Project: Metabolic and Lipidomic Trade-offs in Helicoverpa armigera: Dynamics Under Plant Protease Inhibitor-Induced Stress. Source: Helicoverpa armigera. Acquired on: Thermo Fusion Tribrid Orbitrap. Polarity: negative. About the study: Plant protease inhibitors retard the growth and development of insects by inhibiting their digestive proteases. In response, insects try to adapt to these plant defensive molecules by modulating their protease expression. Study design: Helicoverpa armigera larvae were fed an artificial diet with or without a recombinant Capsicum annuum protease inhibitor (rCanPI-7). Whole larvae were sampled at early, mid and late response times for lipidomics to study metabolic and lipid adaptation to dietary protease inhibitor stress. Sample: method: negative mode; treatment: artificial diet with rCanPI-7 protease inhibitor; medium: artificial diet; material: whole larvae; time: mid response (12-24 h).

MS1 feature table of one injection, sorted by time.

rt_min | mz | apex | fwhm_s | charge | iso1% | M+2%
12.08 | 727.414 | 5.0e4 | 14 | 1 | 59 | 23
12.08 | 582.548 | 4.7e4 | 12 | 1 | 40 | -
12.08 | 607.497 | 4.2e4 | 9 | 1 | 34 | -
12.08 | 535.475 | 3.6e4 | 11 | 1 | 30 | -
12.08 | 618.525 | 3.0e4 | 20 | - | - | -
12.08 | 207.652 | 2.1e4 | 27 | - | - | -
12.08 | 696.542 | 1.9e4 | 20 | - | - | -
12.08 | 347.172 | 1.6e4 | 12 | - | - | -
12.08 | 581.481 | 1.4e4 | 9 | - | - | -
12.08 | 420.251 | 1.3e4 | 32 | - | - | -
12.08 | 257.176 | 1.3e4 | 30 | - | - | -
12.08 | 837.754 | 1.2e4 | 14 | - | - | -
12.08 | 289.130 | 9.7e3 | 23 | - | - | -
12.11 | 467.412 | 5.1e4 | 14 | 1 | 32 | -
12.11 | 663.522 | 4.2e4 | 14 | 1 | 63 | -
12.11 | 744.518 | 3.7e4 | 14 | - | - | -
12.11 | 728.595 | 2.3e4 | 20 | - | - | -
12.11 | 637.507 | 2.0e4 | 14 | - | - | -
12.11 | 830.512 | 1.9e4 | 23 | - | - | -
12.11 | 802.518 | 1.6e4 | 25 | 1 | 46 | -
12.11 | 684.580 | 1.6e4 | 25 | - | - | -
12.11 | 886.625 | 1.1e4 | 16 | - | - | -
12.11 | 898.529 | 1.1e4 | 21 | - | - | -
12.11 | 572.434 | 1.0e4 | 16 | - | - | -
12.14 | 800.629 | 6.9e4 | 18 | 1 | 49 | -
12.14 | 720.542 | 4.5e4 | 18 | 1 | 32 | -
12.14 | 830.656 | 4.4e4 | 27 | - | - | -
12.14 | 798.556 | 4.2e4 | 27 | 1 | 25 | -
12.14 | 606.550 | 3.9e4 | 16 | 1 | 50 | -
12.14 | 714.547 | 3.6e4 | 16 | - | - | -
12.14 | 914.557 | 2.0e4 | 29 | 1 | 56 | -
12.14 | 1127.034 | 1.7e4 | 9 | 1 | 84 | -
12.14 | 744.608 | 1.2e4 | 12 | - | - | -
12.14 | 733.589 | 1.1e4 | 13 | 1 | 69 | -
12.17 | 880.532 | 5.4e4 | 23 | 1 | 52 | 18
12.17 | 778.577 | 2.4e4 | 13 | - | - | -
12.17 | 672.581 | 2.2e4 | 18 | - | - | -
12.17 | 594.548 | 1.9e4 | 13 | 1 | 40 | -
12.17 | 1177.092 | 1.8e4 | 7 | - | - | -
12.17 | 784.568 | 1.2e4 | 14 | - | - | -
